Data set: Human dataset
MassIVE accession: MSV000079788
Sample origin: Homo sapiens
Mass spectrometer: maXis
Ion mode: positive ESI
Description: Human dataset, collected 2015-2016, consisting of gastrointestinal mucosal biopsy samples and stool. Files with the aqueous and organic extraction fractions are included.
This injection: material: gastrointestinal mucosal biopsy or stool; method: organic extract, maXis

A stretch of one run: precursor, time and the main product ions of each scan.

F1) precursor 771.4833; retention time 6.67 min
97.058   3, 104.108   3, 133.082   3, 155.012   2, 167.109   2, 184.075   3, 225.148   2, 246.989   2, 254.055   3, 291.226   3, 314.221   3, 339.022   2, 362.109   2, 365.191   3, 369.909   2, 420.187   2, 455.157   3, 465.248   2, 558.106   2, 624.041   3, 685.370   2, 771.484   100

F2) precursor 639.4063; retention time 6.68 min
109.064   2, 137.100   2, 141.078   2, 155.842   2, 184.072   2, 186.088   2, 199.094   3, 201.113   2, 256.959   2, 285.220   2, 309.171   2, 328.192   2, 375.189   2, 463.312   2, 483.020   2, 489.282   2, 553.291   4, 610.667   2, 636.868   2, 637.626   2, 637.862   2, 639.407   100

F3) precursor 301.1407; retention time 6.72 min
68.046   11, 118.919   24, 136.931   72, 137.008   26, 138.934   11, 154.942   37, 158.189   14, 171.005   19, 172.951   27, 176.944   10, 179.881   10, 186.221   24, 187.227   19, 189.877   12, 190.961   16, 192.957   20, 210.968   20, 214.143   14, 228.977   20, 273.973   14, 299.349   100, 301.138   12

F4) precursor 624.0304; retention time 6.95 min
477.988   5, 540.004   12, 558.014   4, 622.028   100

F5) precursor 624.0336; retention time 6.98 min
477.988   5, 540.005   12, 558.014   4, 622.029   100

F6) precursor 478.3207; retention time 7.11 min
122.054   5, 128.004   5, 141.000   5, 275.092   6, 275.957   5, 287.163   6, 296.200   6, 297.148   5, 335.201   5, 339.221   7, 353.204   5, 355.183   5, 357.223   11, 388.314   6, 428.818   6, 434.255   13, 437.157   5, 439.145   5, 440.905   6, 459.939   5, 475.817   7, 478.318   100

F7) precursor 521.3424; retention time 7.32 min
104.109   11, 184.072   23, 185.082   11, 198.923   11, 198.973   8, 203.145   11, 221.025   11, 225.113   9, 236.008   10, 247.104   9, 250.824   9, 271.131   11, 271.157   10, 280.742   10, 339.022   9, 340.074   10, 362.760   9, 375.249   10, 421.229   9, 445.017   9, 459.781   9, 521.339   100

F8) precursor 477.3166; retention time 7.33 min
81.015   5, 123.082   5, 151.148   5, 159.007   5, 160.981   6, 175.032   5, 179.958   5, 183.902   5, 185.114   6, 195.970   5, 240.040   5, 246.055   6, 283.065   7, 308.328   6, 319.820   6, 325.253   5, 326.341   6, 348.412   5, 359.907   6, 433.230   5, 475.410   6, 477.317   100

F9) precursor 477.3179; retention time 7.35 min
117.097   8, 120.847   8, 125.064   8, 169.025   13, 171.058   9, 186.081   12, 229.822   8, 237.105   7, 244.045   7, 256.102   8, 269.082   8, 289.986   9, 291.271   8, 335.128   8, 337.158   8, 339.282   7, 357.222   8, 358.250   9, 383.117   8, 439.275   7, 471.063   7, 477.317   100

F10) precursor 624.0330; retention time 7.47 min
477.988   5, 540.005   13, 558.015   4, 622.028   100

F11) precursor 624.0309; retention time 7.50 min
477.987   5, 540.005   11, 558.014   4, 622.029   100

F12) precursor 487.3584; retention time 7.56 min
124.081   11, 152.054   10, 158.995   11, 171.146   12, 176.902   10, 184.075   10, 245.289   11, 261.912   12, 270.872   10, 271.128   12, 310.153   11, 327.851   12, 331.134   10, 339.224   11, 342.089   11, 349.805   10, 378.766   11, 380.726   10, 380.978   11, 411.285   11, 485.309   10, 487.360   100

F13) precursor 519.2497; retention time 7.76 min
78.053   11, 103.054   9, 105.071   12, 123.082   10, 133.065   100, 133.948   9, 134.070   11, 140.067   10, 147.039   10, 155.989   13, 174.040   9, 176.994   9, 188.999   10, 195.131   9, 199.024   9, 319.216   9, 337.995   9, 339.279   9, 357.919   9, 397.225   10, 426.787   10, 452.756   9

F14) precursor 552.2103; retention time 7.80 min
184.076   14, 196.954   12, 197.113   11, 204.942   16, 210.933   10, 212.919   14, 227.952   20, 229.926   12, 229.950   11, 230.934   19, 236.964   10, 239.949   17, 240.953   11, 244.950   13, 245.953   15, 247.938   32, 257.957   14, 259.985   10, 285.952   100, 349.273   10, 481.889   10, 549.344   13

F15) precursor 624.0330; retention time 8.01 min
477.989   6, 540.006   12, 558.015   4, 622.029   100

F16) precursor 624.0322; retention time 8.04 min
477.988   5, 540.005   13, 558.014   4, 622.029   100

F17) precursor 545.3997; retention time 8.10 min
162.136   11, 162.987   13, 176.995   11, 197.119   12, 197.166   11, 235.846   17, 238.126   11, 248.907   11, 261.147   11, 290.193   11, 290.220   11, 308.288   12, 312.044   12, 317.255   11, 329.057   11, 371.995   11, 383.010   11, 399.153   11, 421.706   11, 455.809   12, 494.013   13, 545.402   100

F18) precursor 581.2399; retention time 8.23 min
110.971   13, 147.113   14, 178.107   16, 219.176   22, 227.112   13, 234.155   18, 243.090   12, 311.184   12, 321.126   13, 337.021   79, 338.013   12, 370.234   15, 393.088   24, 404.768   15, 442.079   13, 469.119   31, 470.117   37, 525.180   100, 526.180   50, 527.193   14, 579.344   19, 581.238   20

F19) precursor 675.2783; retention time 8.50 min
139.043   3, 168.102   3, 174.074   3, 184.073   23, 189.002   3, 210.116   3, 282.002   2, 312.855   3, 319.017   3, 344.903   2, 347.255   3, 351.247   3, 367.192   5, 370.199   3, 409.172   11, 410.176   5, 418.012   3, 471.130   4, 503.266   2, 519.302   2, 617.513   2, 675.279   100

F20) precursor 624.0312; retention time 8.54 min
477.988   6, 540.005   13, 622.028   100

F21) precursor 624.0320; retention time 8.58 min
477.988   5, 540.005   11, 558.015   4, 622.029   100

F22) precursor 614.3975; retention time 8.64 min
133.087   9, 170.000   11, 173.998   9, 210.037   9, 224.051   26, 236.047   10, 238.064   14, 256.073   12, 264.085   10, 275.072   21, 277.088   31, 278.094   17, 281.082   10, 289.088   10, 295.096   21, 309.112   14, 330.129   11, 332.140   35, 334.159   100, 335.163   60, 337.167   15, 352.171   15

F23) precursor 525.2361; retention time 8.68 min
109.116   4, 116.073   4, 139.109   4, 147.081   4, 155.030   4, 156.031   4, 174.001   4, 175.034   4, 184.071   10, 193.162   5, 214.082   4, 223.098   4, 242.864   4, 295.192   4, 306.970   4, 308.981   4, 391.160   9, 394.232   4, 450.216   4, 482.417   4, 522.429   4, 525.235   100

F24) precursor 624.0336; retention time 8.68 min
477.987   5, 540.005   13, 558.016   5, 622.029   100

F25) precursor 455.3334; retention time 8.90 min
119.084   8, 134.969   7, 135.078   7, 163.113   9, 166.054   8, 169.026   11, 178.165   7, 181.048   8, 208.853   7, 225.883   7, 246.040   10, 255.086   7, 267.091   8, 283.139   7, 285.012   8, 305.127   8, 339.733   8, 341.351   8, 368.916   9, 369.882   7, 408.308   8, 455.332   100

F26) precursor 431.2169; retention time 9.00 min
96.942   8, 123.043   7, 123.122   7, 126.057   8, 131.936   8, 133.930   20, 154.098   7, 167.034   8, 171.042   7, 189.002   8, 201.133   9, 203.017   8, 227.097   8, 245.133   9, 272.137   7, 313.211   9, 328.176   7, 329.174   15, 338.258   9, 343.234   7, 372.321   7, 431.216   100

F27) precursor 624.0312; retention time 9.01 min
477.987   6, 540.004   13, 558.014   5, 622.029   100

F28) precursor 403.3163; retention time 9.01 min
98.986   6, 110.102   6, 115.966   16, 116.972   6, 119.955   6, 123.078   7, 135.117   6, 136.036   6, 137.014   6, 159.113   6, 191.009   7, 213.115   6, 232.182   6, 245.934   6, 269.934   10, 295.191   6, 323.074   6, 337.984   7, 361.701   6, 373.953   8, 375.951   6, 403.317   100

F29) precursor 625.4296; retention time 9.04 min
477.985   5, 540.000   13, 541.005   5, 558.011   4, 622.024   100, 623.026   35

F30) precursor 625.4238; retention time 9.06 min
477.981   6, 539.995   14, 558.006   5, 622.018   100, 623.020   33

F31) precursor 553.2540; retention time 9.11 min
136.082   2, 149.023   3, 149.127   2, 173.102   3, 184.893   2, 239.087   3, 256.137   2, 270.961   3, 286.115   2, 295.141   2, 331.218   3, 333.221   3, 346.338   2, 418.882   2, 419.182   8, 420.193   4, 471.750   3, 492.687   2, 512.067   3, 515.139   3, 521.044   2, 553.254   100

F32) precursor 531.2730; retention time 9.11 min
103.060   19, 106.072   11, 117.073   13, 119.086   100, 120.091   12, 133.064   31, 135.078   21, 141.160   13, 145.103   11, 171.107   9, 175.151   10, 228.048   13, 262.968   11, 263.122   23, 309.154   12, 324.730   10, 331.178   12, 411.075   10, 411.196   10, 430.248   11, 433.002   9, 457.299   11

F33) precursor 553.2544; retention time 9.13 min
101.022   2, 101.068   2, 104.110   2, 119.083   3, 134.104   3, 181.945   3, 201.003   3, 201.124   2, 218.988   2, 238.961   2, 245.158   2, 254.930   2, 266.049   2, 282.280   2, 288.975   2, 294.223   2, 388.295   3, 419.177   8, 420.184   3, 494.993   2, 525.331   2, 553.254   100

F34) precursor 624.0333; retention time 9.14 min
477.988   6, 540.004   13, 622.029   100

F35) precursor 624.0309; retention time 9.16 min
477.987   5, 540.005   13, 622.028   100

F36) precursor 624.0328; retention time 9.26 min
393.970   4, 475.990   4, 477.987   7, 540.005   16, 558.016   4, 622.028   100

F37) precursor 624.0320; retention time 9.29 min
477.987   4, 540.006   10, 622.029   100

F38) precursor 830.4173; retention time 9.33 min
106.064   14, 162.044   14, 165.128   13, 180.180   14, 184.048   18, 184.073   35, 211.132   14, 233.775   14, 343.679   18, 374.092   17, 376.124   13, 437.099   13, 576.222   14, 577.234   25, 578.907   14, 592.263   21, 610.279   14, 630.623   15, 661.359   17, 772.380   14, 815.412   13, 830.413   100

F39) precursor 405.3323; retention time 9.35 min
95.962   10, 119.955   7, 133.959   8, 139.034   8, 159.113   8, 177.159   8, 179.119   7, 185.025   11, 203.051   7, 223.055   9, 249.997   10, 261.185   10, 268.073   8, 325.089   7, 339.214   31, 357.224   7, 359.163   7, 361.244   9, 363.366   8, 399.864   7, 403.314   8, 405.331   100

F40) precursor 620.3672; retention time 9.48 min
125.985   8, 147.106   8, 289.926   11, 331.933   14, 349.944   6, 351.936   8, 353.935   6, 373.944   6, 393.945   29, 395.943   7, 413.949   15, 415.945   16, 433.125   54, 434.129   12, 455.957   24, 475.961   22, 477.959   35, 539.971   100, 540.973   17, 557.981   34, 565.210   45, 566.215   14

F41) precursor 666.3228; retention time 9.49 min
109.100   9, 161.084   8, 178.038   8, 178.099   7, 181.090   8, 286.112   9, 306.150   7, 322.376   8, 323.168   8, 335.149   12, 336.295   10, 391.953   9, 433.125   7, 496.179   7, 575.900   8, 598.355   7, 598.859   9, 621.271   100, 621.992   43, 622.273   39, 622.990   10, 623.275   16

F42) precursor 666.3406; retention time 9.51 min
130.070   6, 144.068   6, 153.099   7, 160.021   7, 173.096   8, 257.826   6, 270.084   6, 302.994   7, 429.746   6, 433.137   16, 434.140   9, 475.977   6, 552.030   6, 554.420   7, 565.225   9, 598.392   6, 598.867   6, 621.287   100, 622.005   51, 622.286   25, 623.004   9, 623.283   15

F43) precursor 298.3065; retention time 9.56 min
95.087   8, 102.090   12, 108.089   7, 109.100   6, 114.089   5, 115.967   14, 116.106   6, 117.960   8, 119.955   10, 130.126   5, 158.152   6, 163.146   6, 185.866   6, 188.116   6, 192.868   14, 200.193   5, 201.181   9, 216.888   5, 233.893   8, 235.875   6, 257.253   9, 298.308   100

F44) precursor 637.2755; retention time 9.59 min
147.109   12, 161.125   6, 177.098   5, 240.040   5, 295.092   16, 310.379   6, 337.008   37, 339.013   5, 351.157   7, 366.030   4, 376.054   5, 393.066   25, 394.062   6, 469.094   12, 471.776   5, 508.990   5, 525.154   49, 526.159   18, 581.216   100, 582.217   24, 583.223   7, 637.274   39

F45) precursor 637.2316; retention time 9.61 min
147.100   11, 239.018   6, 295.073   4, 336.984   42, 337.987   7, 393.040   41, 394.043   7, 469.062   10, 525.119   43, 526.122   14, 581.175   100, 582.177   29, 583.183   5, 637.232   33

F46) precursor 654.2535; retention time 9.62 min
147.099   6, 336.984   13, 393.039   25, 394.043   5, 469.065   6, 525.118   26, 526.121   9, 527.127   5, 581.175   100, 582.177   35, 583.179   7, 637.232   67, 638.232   30, 639.237   6

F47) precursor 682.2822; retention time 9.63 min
189.144   5, 283.076   5, 296.077   4, 336.984   25, 337.984   8, 393.040   22, 394.044   18, 395.052   7, 470.064   6, 525.122   12, 526.120   26, 527.126   10, 581.172   43, 582.178   100, 583.183   46, 637.229   28, 637.283   5, 638.234   53, 639.236   28, 640.246   10

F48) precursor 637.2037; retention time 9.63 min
147.093   9, 239.007   5, 336.969   41, 337.971   4, 393.022   38, 394.024   6, 469.041   8, 525.094   34, 526.097   9, 581.149   100, 582.151   26, 583.153   5, 637.202   30

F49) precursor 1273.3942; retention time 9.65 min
581.148   30, 582.150   9, 637.202   100, 638.204   32, 639.205   7

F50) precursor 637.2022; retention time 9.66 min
147.092   9, 239.007   6, 336.968   43, 337.970   4, 393.021   53, 394.023   7, 469.038   8, 525.093   47, 526.095   12, 581.147   100, 582.149   37, 583.150   6, 637.200   33

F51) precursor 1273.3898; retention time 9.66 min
525.090   5, 581.145   34, 582.147   11, 637.199   100, 638.201   33, 639.203   6

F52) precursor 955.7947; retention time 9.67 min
393.019   6, 525.091   10, 581.145   66, 582.147   20, 637.198   100, 638.200   34, 639.203   7

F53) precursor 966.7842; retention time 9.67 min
393.019   5, 525.091   10, 581.144   59, 582.145   20, 583.151   5, 637.197   100, 638.200   38, 639.201   9, 659.175   92, 660.178   32, 661.179   8

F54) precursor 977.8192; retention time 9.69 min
581.170   8, 637.227   14, 638.229   8, 659.206   100, 660.209   37, 661.212   11

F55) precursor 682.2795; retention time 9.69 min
141.049   7, 147.098   23, 336.982   18, 337.402   6, 337.984   11, 393.037   19, 394.041   11, 395.041   8, 469.068   7, 471.054   6, 525.114   25, 526.120   28, 527.125   14, 547.143   6, 581.170   49, 582.176   100, 583.179   25, 584.186   5, 637.229   16, 638.227   43, 639.231   17, 643.213   7

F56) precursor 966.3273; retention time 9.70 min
93.078   14, 125.020   15, 144.053   21, 174.998   14, 189.143   17, 207.103   25, 323.242   16, 330.158   20, 332.215   19, 393.044   17, 398.160   16, 525.119   21, 562.169   15, 581.170   61, 582.169   18, 637.225   87, 638.226   55, 639.234   18, 659.205   100, 660.211   62, 667.324   15, 699.133   15

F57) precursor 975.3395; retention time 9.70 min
187.055   6, 200.948   7, 337.237   10, 338.162   6, 339.241   7, 494.536   6, 509.261   9, 527.247   7, 528.069   8, 582.177   8, 622.071   12, 624.091   7, 634.011   6, 637.228   17, 638.235   13, 641.756   6, 644.938   6, 659.205   100, 660.206   28, 661.215   9, 703.423   6, 811.866   7

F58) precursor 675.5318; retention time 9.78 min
184.070   100, 185.074   24, 186.073   6, 240.990   7, 275.112   6, 278.814   5, 282.276   5, 289.001   5, 293.010   5, 297.132   9, 314.309   5, 334.095   5, 337.014   6, 338.188   5, 365.011   5, 525.166   6, 526.169   5, 581.232   10, 582.227   5, 635.279   6, 637.284   8, 673.417   5

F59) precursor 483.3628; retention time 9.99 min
94.947   9, 109.097   9, 115.964   10, 118.967   10, 120.084   9, 133.068   13, 134.988   9, 140.071   9, 151.150   10, 169.005   11, 192.897   9, 196.210   9, 208.015   10, 213.103   9, 226.065   10, 246.886   10, 401.002   9, 415.201   11, 439.283   9, 447.230   10, 456.892   9, 483.365   100

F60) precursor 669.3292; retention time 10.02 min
135.034   11, 181.025   21, 181.093   13, 189.037   11, 194.995   11, 250.044   11, 357.167   12, 369.180   33, 370.196   12, 383.344   13, 457.903   11, 477.970   11, 506.357   11, 506.706   11, 557.204   21, 613.260   33, 614.269   23, 615.272   11, 622.032   100, 623.028   14, 666.471   12, 669.326   16

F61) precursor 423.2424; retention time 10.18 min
130.998   30, 140.995   25, 142.998   38, 152.994   23, 156.976   26, 158.992   64, 167.033   27, 170.992   62, 173.008   100, 174.988   82, 176.983   34, 184.982   73, 185.011   48, 187.018   45, 189.002   69, 191.015   29, 195.064   28, 198.998   24, 199.022   39, 341.190   42, 359.205   40, 377.212   27

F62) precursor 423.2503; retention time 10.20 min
98.959   37, 116.976   43, 118.966   40, 126.969   52, 153.021   48, 155.010   43, 158.995   76, 167.007   34, 170.996   64, 173.012   97, 174.989   100, 177.003   52, 181.050   50, 184.984   62, 185.012   82, 186.982   38, 187.024   56, 189.007   89, 199.026   56, 213.039   41, 341.197   66, 359.207   47

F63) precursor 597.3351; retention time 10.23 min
124.089   11, 140.068   6, 161.013   6, 162.907   6, 179.102   6, 190.027   8, 193.122   7, 197.118   7, 199.070   5, 202.173   6, 215.143   8, 257.995   6, 309.118   7, 315.946   6, 331.139   5, 354.302   5, 368.098   5, 523.138   6, 541.190   6, 542.278   7, 595.385   10, 597.335   100
